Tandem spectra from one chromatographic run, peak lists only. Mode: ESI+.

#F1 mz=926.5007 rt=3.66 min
• [169.134]=10
• [197.128]=13
• [215.139]=9
• [229.152]=5
• [230.117]=10
• [245.119]=5
• [266.172]=4
• [297.189]=5
• [342.189]=4
• [344.183]=6
• [355.161]=8
• [361.205]=4
• [373.171]=8
• [385.247]=10
• [409.217]=8
• [437.203]=8
• [439.218]=6
• [441.244]=10
• [442.246]=5
• [550.283]=8
• [554.332]=20
• [582.368]=5
• [583.328]=8
• [584.311]=5
• [588.297]=5
• [607.301]=8
• [682.389]=42
• [683.403]=15
• [684.398]=5
• [730.376]=4
• [731.384]=6
• [821.470]=5
• [827.432]=4
• [828.436]=11
• [852.499]=4
• [926.497]=100

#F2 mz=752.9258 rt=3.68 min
• [215.138]=100
• [216.142]=15
• [226.117]=6
• [229.155]=5
• [230.113]=12
• [263.139]=7
• [272.158]=4
• [316.186]=14
• [317.189]=6
• [331.156]=5
• [340.162]=9
• [344.181]=7
• [357.183]=4
• [385.241]=4
• [426.232]=4
• [440.248]=4
• [453.246]=19
• [489.235]=15
• [490.235]=4
• [522.261]=5
• [540.273]=5
• [545.294]=7
• [550.290]=5
• [588.298]=9
• [607.316]=4
• [625.361]=7
• [635.349]=17
• [636.339]=17
• [637.340]=5
• [638.351]=13
• [639.351]=4
• [653.361]=88
• [654.363]=29
• [655.371]=9
• [689.434]=12
• [751.366]=31

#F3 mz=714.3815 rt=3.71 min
• [85.049]=3
• [129.096]=2
• [169.100]=3
• [169.129]=2
• [171.114]=3
• [183.149]=2
• [187.107]=3
• [211.142]=3
• [213.127]=3
• [215.138]=12
• [217.138]=4
• [224.140]=2
• [229.153]=4
• [244.126]=9
• [245.112]=4
• [258.102]=3
• [263.138]=2
• [265.172]=2
• [272.160]=2
• [284.120]=4
• [290.191]=2
• [304.128]=2
• [310.130]=2
• [323.177]=5
• [326.205]=4
• [332.151]=2
• [340.159]=4
• [344.184]=3
• [379.188]=2
• [428.213]=5
• [506.293]=3
• [518.265]=2
• [615.313]=20
• [616.317]=4
• [620.272]=2
• [714.385]=100

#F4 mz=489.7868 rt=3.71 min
• [116.072]=16
• [126.056]=5
• [128.107]=4
• [134.070]=5
• [170.063]=4
• [173.128]=61
• [174.129]=5
• [175.110]=4
• [183.147]=10
• [200.137]=9
• [201.125]=13
• [206.091]=4
• [211.142]=5
• [213.133]=6
• [215.141]=7
• [226.117]=27
• [229.155]=100
• [230.115]=12
• [230.156]=15
• [244.133]=6
• [247.157]=5
• [259.097]=4
• [312.162]=7
• [326.208]=79
• [327.213]=18
• [339.173]=4
• [340.158]=45
• [341.163]=12
• [357.187]=6
• [366.224]=5
• [408.219]=5
• [425.261]=7
• [436.220]=8
• [437.214]=8
• [453.247]=18
• [454.247]=9

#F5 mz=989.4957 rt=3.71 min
• [212.099]=8
• [229.102]=5
• [229.155]=34
• [230.113]=6
• [230.154]=6
• [294.146]=3
• [341.180]=8
• [376.189]=5
• [423.224]=3
• [428.215]=7
• [438.161]=3
• [440.250]=100
• [441.254]=41
• [522.252]=5
• [530.293]=16
• [531.303]=4
• [532.237]=5
• [550.252]=15
• [551.282]=4
• [552.287]=5
• [588.301]=9
• [647.285]=3
• [653.366]=3
• [761.336]=10
• [989.495]=36

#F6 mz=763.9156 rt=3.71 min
• [169.133]=8
• [201.126]=15
• [213.123]=15
• [215.139]=100
• [216.141]=11
• [229.112]=8
• [229.157]=56
• [230.113]=24
• [244.128]=8
• [245.130]=9
• [316.187]=13
• [344.181]=26
• [345.187]=33
• [346.192]=23
• [416.230]=7
• [425.253]=9
• [440.252]=18
• [522.263]=7
• [530.298]=45
• [531.302]=15
• [545.293]=8
• [588.303]=11
• [589.313]=14
• [590.310]=28
• [635.350]=10
• [636.342]=11
• [653.358]=42
• [654.360]=15
• [656.378]=8
• [664.370]=11
• [664.867]=7
• [760.413]=42
• [761.411]=10
• [762.319]=11
• [762.389]=11
• [763.917]=20

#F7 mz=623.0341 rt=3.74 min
• [217.134]=23
• [218.134]=4
• [229.154]=7
• [235.143]=4
• [245.129]=24
• [246.131]=4
• [263.140]=10
• [289.945]=4
• [291.937]=4
• [331.953]=7
• [351.960]=4
• [360.190]=9
• [373.965]=4
• [383.230]=6
• [393.968]=14
• [413.978]=11
• [415.973]=14
• [455.987]=14
• [457.984]=4
• [475.993]=17
• [477.989]=32
• [478.996]=4
• [540.006]=81
• [541.005]=10
• [558.017]=22
• [623.033]=100

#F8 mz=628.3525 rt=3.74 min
• [127.088]=7
• [136.079]=3
• [155.081]=18
• [183.148]=4
• [215.138]=5
• [217.133]=24
• [218.140]=3
• [229.154]=100
• [230.113]=11
• [230.159]=12
• [240.178]=3
• [245.127]=25
• [252.135]=6
• [268.164]=4
• [270.145]=4
• [284.136]=3
• [286.175]=47
• [287.180]=10
• [302.154]=6
• [313.151]=3
• [337.224]=8
• [365.217]=4
• [383.230]=86
• [384.231]=16
• [399.207]=4
• [530.300]=9
• [628.357]=4

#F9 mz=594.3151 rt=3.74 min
• [101.071]=7
• [147.073]=4
• [148.061]=5
• [183.151]=6
• [195.116]=7
• [197.130]=4
• [199.076]=6
• [212.103]=4
• [213.117]=4
• [215.140]=18
• [229.155]=6
• [230.109]=10
• [244.131]=10
• [245.114]=100
• [246.114]=14
• [261.157]=4
• [278.107]=5
• [289.150]=4
• [297.172]=4
• [307.162]=8
• [317.139]=5
• [318.131]=8
• [325.178]=8
• [326.208]=5
• [342.182]=22
• [343.183]=4
• [344.183]=7
• [355.158]=6
• [356.153]=4
• [365.214]=6
• [389.215]=5
• [455.267]=15
• [456.270]=4
• [568.238]=4
• [583.327]=15
• [584.321]=7

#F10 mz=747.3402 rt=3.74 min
• [126.060]=5
• [147.111]=9
• [183.148]=5
• [185.091]=5
• [200.140]=4
• [201.149]=5
• [212.106]=7
• [213.124]=43
• [215.140]=23
• [217.127]=4
• [226.118]=6
• [226.156]=12
• [227.103]=5
• [228.133]=6
• [229.156]=10
• [230.111]=11
• [232.061]=7
• [244.128]=8
• [244.165]=100
• [245.116]=12
• [245.167]=13
• [247.124]=4
• [253.069]=4
• [284.127]=6
• [288.111]=5
• [311.138]=5
• [341.173]=7
• [357.113]=35
• [388.146]=6
• [391.241]=5
• [428.212]=15
• [429.224]=9
• [472.229]=4
• [505.180]=5
• [745.396]=15
• [747.335]=72

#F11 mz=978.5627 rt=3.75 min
• [211.148]=13
• [215.143]=6
• [229.156]=5
• [230.112]=8
• [244.132]=7
• [247.153]=5
• [275.154]=4
• [326.210]=100
• [327.209]=14
• [329.188]=4
• [334.153]=4
• [340.160]=9
• [341.186]=9
• [374.175]=7
• [415.208]=6
• [504.217]=6
• [509.205]=7
• [530.296]=9
• [541.270]=4
• [607.342]=4
• [622.300]=8
• [623.310]=5
• [632.269]=5
• [650.279]=30
• [651.285]=11
• [653.361]=37
• [654.368]=19
• [778.448]=11
• [780.443]=5
• [781.453]=6
• [800.402]=5
• [860.430]=7
• [861.431]=4
• [975.476]=29
• [976.481]=30
• [978.554]=19

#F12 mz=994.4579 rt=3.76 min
• [213.119]=5
• [233.130]=6
• [261.124]=46
• [262.124]=6
• [331.128]=3
• [358.135]=5
• [359.121]=3
• [376.186]=100
• [377.188]=14
• [489.236]=6
• [489.269]=15
• [490.238]=3
• [490.276]=7
• [505.204]=13
• [506.188]=11
• [507.255]=4
• [522.273]=3
• [573.265]=5
• [591.275]=11
• [592.285]=4
• [601.265]=6
• [602.254]=8
• [618.283]=21
• [619.271]=53
• [620.273]=16
• [621.277]=5
• [715.340]=4
• [716.332]=6
• [878.403]=6
• [879.391]=17
• [880.393]=7
• [994.454]=42

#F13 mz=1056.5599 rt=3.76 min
• [186.124]=8
• [197.121]=5
• [213.153]=6
• [214.115]=7
• [230.108]=7
• [231.125]=5
• [326.201]=6
• [344.180]=5
• [397.206]=20
• [398.217]=7
• [428.217]=5
• [473.214]=6
• [496.270]=12
• [497.241]=10
• [498.222]=5
• [530.303]=7
• [560.332]=6
• [593.282]=5
• [610.328]=14
• [611.326]=8
• [625.314]=17
• [633.270]=6
• [709.382]=12
• [710.387]=10
• [712.349]=5
• [811.430]=5
• [838.444]=11
• [839.428]=8
• [843.452]=57
• [844.445]=28
• [845.452]=8
• [854.382]=5
• [925.475]=10
• [926.461]=6
• [1054.757]=5
• [1056.557]=100

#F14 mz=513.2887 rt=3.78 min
• [171.149]=19
• [199.145]=13
• [227.102]=4
• [245.113]=100
• [246.117]=10
• [342.181]=13
• [343.187]=4
• [427.277]=4
• [455.266]=14
• [456.269]=3
• [472.291]=5

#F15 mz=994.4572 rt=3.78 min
• [101.069]=4
• [229.157]=6
• [230.116]=6
• [233.130]=9
• [245.126]=4
• [261.122]=43
• [262.126]=5
• [358.158]=4
• [359.117]=5
• [372.182]=4
• [374.213]=5
• [376.188]=100
• [377.189]=23
• [428.214]=5
• [440.242]=4
• [441.227]=3
• [489.266]=16
• [490.273]=11
• [504.237]=4
• [505.205]=14
• [506.181]=13
• [507.232]=5
• [574.269]=6
• [584.236]=5
• [591.281]=8
• [592.281]=6
• [601.262]=6
• [602.238]=4
• [618.286]=30
• [619.273]=47
• [620.275]=14
• [737.303]=4
• [878.392]=4
• [879.389]=14
• [880.418]=5
• [994.455]=39

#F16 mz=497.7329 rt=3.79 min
• [86.096]=6
• [116.072]=100
• [120.082]=7
• [136.076]=67
• [137.078]=6
• [147.079]=11
• [183.150]=11
• [185.057]=10
• [207.110]=8
• [213.118]=8
• [217.117]=7
• [226.080]=8
• [226.115]=8
• [227.098]=8
• [229.151]=9
• [230.082]=10
• [231.061]=9
• [233.128]=25
• [244.094]=10
• [247.104]=7
• [261.124]=20
• [262.106]=6
• [276.130]=7
• [277.113]=7
• [279.136]=9
• [288.972]=6
• [323.102]=7
• [359.118]=15
• [376.181]=7
• [391.173]=8
• [409.184]=8
• [433.172]=6
• [461.168]=8
• [471.145]=6
• [478.195]=10
• [489.168]=7

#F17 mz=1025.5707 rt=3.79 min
• [199.145]=3
• [245.113]=7
• [296.197]=3
• [342.183]=6
• [355.159]=4
• [373.172]=11
• [455.263]=5
• [486.252]=3
• [540.318]=3
• [583.322]=16
• [584.323]=6
• [653.402]=9
• [654.399]=3
• [682.391]=3
• [781.458]=46
• [782.457]=20
• [783.474]=6
• [810.409]=3
• [827.430]=81
• [828.432]=37
• [829.436]=11
• [830.441]=3
• [1025.568]=100

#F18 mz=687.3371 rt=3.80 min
• [120.080]=4
• [185.092]=4
• [197.130]=6
• [201.120]=4
• [211.096]=5
• [211.146]=12
• [212.104]=25
• [213.093]=5
• [213.125]=47
• [217.086]=13
• [218.120]=5
• [229.154]=100
• [230.110]=9
• [230.159]=6
• [244.130]=16
• [246.130]=4
• [288.122]=7
• [289.126]=4
• [309.152]=4
• [312.193]=7
• [326.171]=7
• [326.205]=6
• [331.166]=5
• [343.200]=5
• [376.189]=5
• [405.208]=5
• [440.254]=21
• [441.245]=9
• [458.284]=4
• [519.234]=4
• [583.316]=6
• [619.261]=8
• [620.270]=4
• [647.297]=4
• [684.323]=4
• [685.380]=11

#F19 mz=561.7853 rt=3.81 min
• [116.070]=4
• [130.051]=3
• [133.061]=7
• [136.076]=38
• [137.078]=4
• [155.083]=6
• [171.152]=8
• [213.084]=7
• [214.082]=3
• [215.138]=7
• [217.133]=29
• [218.142]=6
• [227.102]=5
• [230.113]=100
• [231.117]=12
• [235.144]=56
• [236.144]=9
• [244.133]=5
• [245.128]=18
• [252.133]=5
• [261.128]=4
• [263.138]=14
• [264.143]=9
• [337.223]=15
• [342.181]=4
• [360.193]=6
• [361.194]=4
• [365.218]=23
• [366.225]=5
• [430.714]=5
• [431.208]=4
• [440.256]=5
• [455.264]=5
• [464.293]=4

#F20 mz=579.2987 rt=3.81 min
• [103.954]=7
• [116.071]=12
• [120.067]=8
• [132.101]=20
• [136.071]=7
• [141.104]=7
• [152.074]=6
• [169.096]=8
• [169.138]=7
• [181.126]=9
• [183.144]=10
• [203.099]=7
• [212.101]=31
• [213.115]=7
• [225.156]=7
• [227.099]=18
• [229.153]=100
• [230.119]=17
• [230.158]=15
• [231.120]=7
• [235.146]=21
• [244.131]=13
• [245.113]=30
• [284.119]=9
• [284.148]=7
• [288.121]=11
• [314.156]=7
• [326.203]=7
• [342.181]=7
• [343.201]=7
• [421.166]=7
• [440.250]=20
• [449.209]=10
• [456.248]=7
• [533.752]=7
• [534.217]=9

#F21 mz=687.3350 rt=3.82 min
• [212.103]=14
• [213.124]=9
• [217.082]=9
• [229.154]=100
• [230.157]=12
• [288.118]=9
• [309.145]=3
• [341.181]=3
• [343.197]=3
• [440.253]=37
• [441.260]=3
• [534.221]=3
• [553.336]=3
• [647.306]=3

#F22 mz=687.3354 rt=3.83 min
• [212.103]=14
• [213.122]=4
• [217.082]=10
• [229.154]=100
• [230.158]=12
• [288.118]=12
• [343.200]=4
• [423.225]=4
• [440.251]=31
• [441.255]=8
• [534.219]=6
• [619.271]=4
• [647.305]=4

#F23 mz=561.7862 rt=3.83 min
• [136.074]=28
• [197.131]=3
• [213.086]=7
• [217.133]=16
• [229.154]=5
• [230.114]=100
• [231.116]=8
• [232.119]=3
• [235.144]=33
• [236.145]=5
• [245.126]=17
• [252.137]=4
• [263.137]=10
• [264.141]=5
• [337.223]=13
• [361.196]=4
• [365.218]=17
• [366.219]=4
• [399.205]=3
• [430.715]=4

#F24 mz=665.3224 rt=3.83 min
• [147.082]=6
• [149.032]=6
• [155.083]=6
• [183.148]=12
• [185.089]=10
• [201.125]=9
• [203.101]=17
• [211.140]=6
• [215.141]=7
• [217.133]=6
• [229.153]=100
• [230.116]=9
• [230.158]=22
• [244.088]=7
• [244.132]=7
• [259.139]=6
• [264.138]=10
• [326.206]=27
• [327.211]=8
• [341.188]=8
• [342.181]=6
• [343.211]=6
• [344.181]=7
• [378.242]=8
• [439.290]=8
• [440.255]=18
• [441.261]=8
• [456.205]=7
• [565.241]=7
• [571.234]=6
• [622.032]=14
• [623.170]=6
• [625.183]=6
• [662.284]=7
• [663.309]=28
• [665.319]=9

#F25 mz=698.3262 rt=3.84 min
• [183.148]=3
• [185.089]=3
• [212.104]=17
• [217.082]=29
• [217.116]=3
• [218.084]=3
• [229.154]=100
• [230.111]=5
• [230.155]=12
• [231.159]=4
• [288.120]=28
• [289.118]=4
• [343.198]=6
• [440.250]=36
• [441.251]=11
• [462.231]=4
• [463.245]=3
• [472.195]=3
• [534.219]=3
• [619.277]=6
• [698.322]=4

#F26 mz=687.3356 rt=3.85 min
• [183.150]=3
• [212.103]=13
• [217.081]=12
• [229.154]=100
• [230.158]=11
• [288.118]=11
• [343.198]=5
• [440.250]=28
• [441.252]=7
• [534.218]=4
• [619.271]=3
• [647.306]=5

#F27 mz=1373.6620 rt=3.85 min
• [171.074]=5
• [428.208]=5
• [440.239]=9
• [485.261]=4
• [553.328]=5
• [554.327]=5
• [731.322]=5
• [877.680]=5
• [934.403]=14
• [935.414]=4
• [977.369]=5
• [1373.662]=100

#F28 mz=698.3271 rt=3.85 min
• [86.097]=5
• [116.070]=5
• [167.079]=4
• [189.089]=3
• [212.107]=10
• [214.124]=3
• [217.083]=35
• [218.088]=4
• [229.155]=100
• [230.116]=6
• [230.157]=7
• [244.129]=7
• [245.113]=5
• [288.120]=16
• [289.117]=3
• [309.153]=4
• [326.164]=4
• [344.184]=4
• [365.180]=7
• [383.231]=7
• [440.248]=30
• [441.256]=7
• [462.232]=8
• [601.276]=3
• [619.270]=4
• [647.308]=3
• [698.321]=6

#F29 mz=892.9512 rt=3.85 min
• [86.096]=4
• [200.144]=3
• [213.125]=4
• [216.142]=3
• [244.122]=5
• [274.099]=4
• [323.170]=7
• [324.187]=4
• [331.162]=4
• [428.214]=100
• [429.215]=19
• [430.209]=3
• [536.222]=3
• [575.283]=14
• [584.303]=4
• [638.346]=3
• [684.342]=7
• [685.344]=4
• [686.391]=4
• [782.341]=3
• [889.440]=6
• [890.449]=8
• [890.512]=5
• [892.938]=4

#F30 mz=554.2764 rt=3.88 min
• [116.072]=13
• [136.074]=9
• [155.081]=4
• [183.149]=11
• [185.091]=3
• [213.087]=11
• [217.134]=9
• [229.154]=8
• [230.113]=100
• [231.116]=17
• [233.125]=6
• [235.147]=18
• [236.142]=6
• [244.130]=3
• [245.128]=5
• [252.132]=6
• [254.153]=3
• [263.138]=14
• [337.223]=20
• [338.222]=8
• [342.181]=4
• [360.186]=7
• [365.215]=16
• [366.220]=7
• [376.184]=4
• [399.207]=7
• [400.208]=4

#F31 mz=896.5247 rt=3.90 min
• [183.149]=7
• [203.100]=8
• [217.087]=8
• [223.107]=11
• [229.135]=7
• [229.155]=22
• [230.112]=10
• [231.094]=8
• [245.127]=14
• [262.111]=8
• [341.185]=10
• [342.183]=9
• [343.198]=9
• [344.177]=13
• [428.211]=39
• [429.215]=34
• [430.235]=9
• [455.261]=11
• [474.202]=7
• [496.270]=9
• [576.291]=9
• [583.321]=16
• [644.351]=8
• [653.407]=7
• [681.371]=7
• [684.334]=7
• [685.354]=11
• [698.383]=100
• [699.396]=39
• [700.388]=11
• [781.446]=29
• [782.477]=19
• [783.480]=9
• [893.478]=7
• [893.929]=9
• [896.514]=36

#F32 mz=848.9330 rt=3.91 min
• [116.073]=4
• [183.110]=4
• [198.125]=4
• [212.103]=4
• [213.120]=8
• [229.119]=4
• [230.112]=17
• [244.130]=21
• [245.122]=7
• [246.136]=4
• [341.181]=100
• [342.188]=28
• [349.170]=5
• [350.174]=6
• [381.299]=4
• [399.207]=4
• [429.212]=4
• [430.205]=4
• [486.215]=4
• [488.248]=10
• [527.284]=4
• [570.301]=5
• [638.111]=4
• [684.335]=5
• [685.346]=8
• [725.234]=4
• [828.395]=4
• [839.365]=8
• [845.418]=7

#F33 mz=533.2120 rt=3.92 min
• [100.019]=3
• [146.027]=50
• [147.031]=4
• [148.023]=5
• [155.082]=4
• [159.093]=5
• [173.073]=4
• [183.148]=6
• [184.040]=5
• [217.133]=6
• [229.067]=19
• [229.154]=100
• [230.157]=17
• [255.117]=3
• [277.066]=21
• [278.069]=3

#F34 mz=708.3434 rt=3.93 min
• [86.100]=8
• [167.082]=9
• [186.119]=15
• [200.137]=6
• [208.109]=6
• [212.104]=15
• [217.082]=7
• [229.155]=100
• [230.110]=25
• [230.163]=10
• [231.088]=6
• [231.110]=6
• [241.084]=6
• [243.129]=7
• [244.130]=37
• [259.086]=10
• [272.161]=8
• [302.140]=7
• [309.141]=7
• [315.180]=6
• [326.236]=6
• [330.130]=8
• [331.155]=8
• [332.165]=6
• [360.201]=7
• [427.180]=7
• [428.213]=7
• [440.245]=28
• [441.239]=6
• [442.265]=7
• [452.138]=6
• [462.200]=6
• [516.223]=6
• [527.260]=11
• [534.224]=10
• [647.316]=20

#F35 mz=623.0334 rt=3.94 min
• [125.992]=5
• [230.113]=6
• [289.948]=5
• [331.955]=7
• [351.960]=5
• [353.955]=4
• [393.969]=17
• [413.975]=9
• [415.973]=11
• [455.989]=13
• [457.981]=5
• [475.995]=14
• [477.991]=34
• [527.193]=6
• [540.007]=78
• [541.005]=11
• [558.016]=28
• [623.032]=100

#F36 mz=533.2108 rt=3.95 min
• [105.057]=7
• [133.062]=6
• [136.072]=6
• [141.067]=5
• [146.027]=39
• [152.056]=5
• [153.043]=4
• [155.086]=7
• [165.057]=5
• [173.068]=4
• [174.027]=5
• [183.143]=5
• [198.119]=5
• [206.089]=5
• [211.143]=6
• [213.126]=7
• [215.142]=5
• [220.106]=6
• [224.091]=8
• [226.109]=6
• [229.064]=14
• [229.153]=100
• [230.158]=7
• [233.119]=6
• [244.134]=12
• [245.129]=7
• [277.069]=21
• [279.068]=7
• [284.121]=12
• [285.121]=8
• [400.198]=5
• [404.235]=5
• [452.255]=5
• [467.214]=5
• [467.274]=5
• [517.301]=5

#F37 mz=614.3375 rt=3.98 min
• [104.050]=3
• [116.071]=5
• [138.060]=4
• [148.070]=3
• [189.086]=4
• [195.116]=3
• [198.091]=3
• [200.137]=5
• [213.118]=5
• [215.140]=5
• [217.121]=4
• [218.123]=5
• [227.107]=4
• [229.111]=5
• [229.152]=26
• [230.111]=14
• [230.164]=4
• [239.085]=9
• [240.062]=4
• [244.122]=6
• [245.116]=6
• [247.125]=4
• [259.164]=6
• [260.166]=5
• [263.141]=4
• [273.096]=6
• [287.149]=100
• [288.157]=21
• [323.169]=4
• [326.180]=3
• [360.193]=4
• [376.174]=4
• [388.186]=3
• [389.174]=4
• [427.264]=4
• [612.353]=14

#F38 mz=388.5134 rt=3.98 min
• [96.078]=5
• [128.078]=7
• [130.066]=15
• [144.080]=8
• [146.064]=7
• [158.091]=5
• [159.093]=5
• [169.085]=5
• [181.175]=6
• [182.066]=5
• [183.091]=17
• [184.074]=77
• [185.079]=10
• [186.113]=5
• [188.074]=14
• [189.072]=8
• [199.121]=6
• [211.081]=6
• [213.087]=5
• [213.122]=7
• [229.098]=100
• [230.103]=18
• [240.067]=6
• [250.079]=5
• [251.085]=7
• [269.174]=6
• [279.151]=5
• [318.092]=5
• [325.158]=6
• [342.179]=7
• [360.817]=5
• [386.156]=5

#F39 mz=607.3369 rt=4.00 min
• [116.073]=18
• [155.083]=5
• [185.168]=8
• [186.123]=4
• [200.140]=4
• [211.143]=10
• [212.122]=3
• [213.122]=5
• [213.158]=18
• [217.135]=10
• [229.155]=12
• [230.113]=100
• [231.119]=10
• [244.129]=5
• [245.117]=11
• [259.144]=4
• [300.186]=3
• [327.214]=3
• [332.149]=5
• [337.224]=11
• [338.223]=5
• [346.125]=3
• [360.195]=12
• [365.211]=10
• [366.221]=7
• [368.265]=3
• [378.202]=4
• [437.742]=3
• [441.243]=4
• [479.279]=4
• [540.604]=3
• [546.296]=4
• [581.347]=6
• [592.349]=4
• [594.318]=6
• [597.328]=4

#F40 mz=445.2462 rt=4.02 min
• [127.087]=4
• [136.075]=100
• [137.075]=6
• [155.081]=24
• [183.149]=8
• [188.076]=4
• [217.134]=41
• [218.135]=6
• [224.140]=4
• [226.154]=3
• [229.154]=87
• [230.156]=17
• [235.144]=50
• [236.148]=7
• [245.128]=48
• [246.131]=4
• [251.155]=3
• [252.135]=9
• [254.152]=10
• [261.124]=7
• [263.139]=10
• [275.151]=4
• [286.176]=26
• [287.181]=5
• [302.153]=4
• [337.224]=5
• [360.187]=4
• [365.213]=3
• [383.227]=35
• [384.226]=7
• [399.201]=32
• [400.208]=4

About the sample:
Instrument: maXis
Sample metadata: treatment: Cholic acid; setting: bioreactor; time: 6 h
Data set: Bile Acid Bioreactor Samples
